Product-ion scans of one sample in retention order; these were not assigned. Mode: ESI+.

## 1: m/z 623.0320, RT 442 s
strong (>30%): 477.986 540.004 623.032
medium (5-30%): 289.930 291.926 331.943 351.950 393.963 413.971 415.966 455.983 475.991 541.008 558.016

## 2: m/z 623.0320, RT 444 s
strong (>30%): 477.985 540.004 623.031
medium (5-30%): 331.942 351.950 393.964 413.972 415.966 455.983 475.988 541.007 558.015
weak (<5%): 289.930 457.977

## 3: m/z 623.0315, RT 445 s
strong (>30%): 540.004 623.032
medium (5-30%): 331.943 351.950 393.963 413.970 415.965 455.982 457.977 475.990 477.986 541.007 558.015
weak (<5%): 559.015

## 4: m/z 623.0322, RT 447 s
strong (>30%): 477.985 540.004 558.015 623.032
medium (5-30%): 289.930 331.943 351.951 393.963 413.971 415.967 455.982 457.979 475.989 541.007

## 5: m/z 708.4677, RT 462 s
strong (>30%): 708.467
medium (5-30%): 177.092 200.935 243.921 252.867 336.921

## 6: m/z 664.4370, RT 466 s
strong (>30%): 622.026 664.435
medium (5-30%): 133.059 184.865 216.906 226.932 284.797 302.813 333.834 346.782 623.032

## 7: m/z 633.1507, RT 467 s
strong (>30%): 633.150
weak (<5%): 80.914 90.944 158.944 184.868 224.048 284.990 286.994 294.853 301.048 329.233 346.778 355.060 357.055

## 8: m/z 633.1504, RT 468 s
strong (>30%): 633.150
weak (<5%): 184.868 223.046 284.998 299.046 301.047 355.062 356.059 357.058

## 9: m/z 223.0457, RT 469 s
strong (>30%): 190.980 207.014 208.992
medium (5-30%): 73.009 96.906 155.951 163.036 169.011 191.982 192.978 208.013 209.992 210.994 214.965

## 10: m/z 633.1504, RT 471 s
strong (>30%): 633.149
medium (5-30%): 184.866 226.861
weak (<5%): 142.877 226.932 294.850 321.854 346.781 355.058 357.056

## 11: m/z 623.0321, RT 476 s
strong (>30%): 477.986 540.004 623.032
medium (5-30%): 289.930 331.944 351.952 393.963 413.970 415.966 455.983 475.990 541.008 558.017
weak (<5%): 395.958

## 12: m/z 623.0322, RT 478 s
strong (>30%): 477.985 540.004 623.032
medium (5-30%): 289.929 331.944 351.950 393.963 413.971 415.966 455.983 457.978 475.990 541.007 558.015

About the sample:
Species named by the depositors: Rivulariaceae
Instrument: maXis
Study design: Extracts and solid-phase extraction (SPE) fractions of cyanobacteria (Rivulariaceae) were analysed by LC-MS/MS for molecular networking. The runs include crude extracts, SPE fractions, methanol blanks and QC samples; no treatment comparison is designed.
Method: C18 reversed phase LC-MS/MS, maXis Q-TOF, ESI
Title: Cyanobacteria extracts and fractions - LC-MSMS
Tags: Rivulariaceae, Cyanobacteria
